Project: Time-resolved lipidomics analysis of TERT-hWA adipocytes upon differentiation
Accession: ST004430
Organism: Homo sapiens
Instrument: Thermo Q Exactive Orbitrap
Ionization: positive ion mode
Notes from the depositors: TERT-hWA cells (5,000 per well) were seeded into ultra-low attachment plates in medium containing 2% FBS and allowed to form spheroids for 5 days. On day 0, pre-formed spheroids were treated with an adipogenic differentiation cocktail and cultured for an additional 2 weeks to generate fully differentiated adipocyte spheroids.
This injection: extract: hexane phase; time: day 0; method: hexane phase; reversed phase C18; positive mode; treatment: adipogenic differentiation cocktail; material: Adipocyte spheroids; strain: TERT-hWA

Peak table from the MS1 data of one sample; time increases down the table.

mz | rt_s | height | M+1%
320.244 | 1083 | 4.4e4 | -
274.189 | 1083 | 4.1e4 | -
984.744 | 1086 | 1.7e5 | 65
272.259 | 1086 | 4.4e4 | -
344.035 | 1086 | 4.2e4 | -
278.132 | 1088 | 5.2e4 | -
456.230 | 1088 | 4.8e4 | -
448.351 | 1088 | 4.4e4 | -
279.121 | 1088 | 4.2e4 | -
700.659 | 1091 | 5.7e4 | -
538.164 | 1091 | 4.4e4 | -
544.893 | 1091 | 4.3e4 | -
455.314 | 1094 | 5.4e4 | -
353.158 | 1094 | 5.0e4 | -
379.253 | 1094 | 5.0e4 | -
432.919 | 1094 | 3.9e4 | -
659.514 | 1096 | 3.9e4 | -
606.788 | 1099 | 4.8e4 | -
283.973 | 1099 | 4.2e4 | -
439.872 | 1102 | 4.6e4 | -
265.105 | 1102 | 4.3e4 | -
538.147 | 1102 | 3.9e4 | -
694.833 | 1104 | 1.0e5 | -
399.200 | 1104 | 5.2e4 | -
315.150 | 1104 | 5.1e4 | -
309.284 | 1104 | 4.7e4 | -
426.842 | 1104 | 4.2e4 | -
385.154 | 1107 | 7.7e4 | -
1010.761 | 1107 | 7.4e4 | -
538.800 | 1110 | 5.2e4 | -
277.178 | 1110 | 5.2e4 | -
427.246 | 1110 | 5.0e4 | -
295.943 | 1110 | 4.8e4 | -
761.824 | 1110 | 4.1e4 | -
368.292 | 1115 | 4.1e4 | -
399.250 | 1118 | 5.3e4 | -
448.351 | 1118 | 4.2e4 | -
1042.804 | 1118 | 4.1e4 | -
740.677 | 1120 | 5.3e4 | -
420.260 | 1120 | 4.7e4 | -
838.839 | 1123 | 1.5e5 | -
462.147 | 1123 | 6.3e4 | -
375.214 | 1123 | 4.6e4 | -
553.199 | 1126 | 6.2e4 | -
305.252 | 1126 | 5.5e4 | -
279.121 | 1126 | 5.0e4 | -
538.164 | 1126 | 4.7e4 | -
341.195 | 1126 | 4.7e4 | -
803.544 | 1126 | 4.6e4 | -
385.293 | 1126 | 3.9e4 | -
585.478 | 1126 | 3.8e4 | -
480.159 | 1128 | 4.9e4 | -
352.234 | 1128 | 4.6e4 | -
672.778 | 1128 | 3.9e4 | -
379.253 | 1131 | 4.4e4 | -
544.893 | 1131 | 4.0e4 | -
688.522 | 1131 | 3.8e4 | -
427.847 | 1134 | 5.4e4 | -
740.766 | 1134 | 3.9e4 | -
1003.660 | 1137 | 1.9e5 | 64
1010.761 | 1137 | 9.7e4 | 71
381.341 | 1137 | 4.6e4 | -
273.139 | 1137 | 4.5e4 | -
946.786 | 1137 | 4.2e4 | -
300.114 | 1139 | 5.5e4 | -
399.200 | 1139 | 4.4e4 | -
613.184 | 1139 | 4.2e4 | -
594.602 | 1139 | 3.9e4 | -
285.243 | 1142 | 5.2e4 | -
311.221 | 1142 | 4.4e4 | -
990.755 | 1145 | 8.2e4 | -
601.472 | 1145 | 4.4e4 | -
286.165 | 1145 | 4.0e4 | -
258.207 | 1147 | 4.5e4 | -
421.889 | 1147 | 4.4e4 | -
363.930 | 1150 | 1.2e5 | -
276.181 | 1150 | 5.0e4 | -
975.721 | 1153 | 1.8e5 | 63
1156.836 | 1153 | 6.1e4 | 95
420.260 | 1153 | 4.6e4 | -
674.775 | 1153 | 4.1e4 | -
1133.759 | 1158 | 1.7e5 | 102
442.302 | 1158 | 8.0e4 | -
322.223 | 1158 | 4.3e4 | -
481.285 | 1161 | 9.7e4 | -
288.217 | 1161 | 6.3e4 | -
693.838 | 1161 | 5.5e4 | -
283.175 | 1161 | 5.4e4 | -
322.296 | 1161 | 4.6e4 | -
955.757 | 1163 | 6.1e4 | 72
385.293 | 1163 | 4.5e4 | -
446.888 | 1166 | 8.7e4 | -
625.850 | 1166 | 4.7e4 | -
922.787 | 1169 | 1.6e5 | 56
943.714 | 1169 | 6.6e4 | -
845.801 | 1169 | 4.9e4 | -
341.195 | 1169 | 4.5e4 | -
300.181 | 1169 | 4.5e4 | -
585.478 | 1169 | 4.1e4 | -
927.742 | 1171 | 1.5e5 | 65
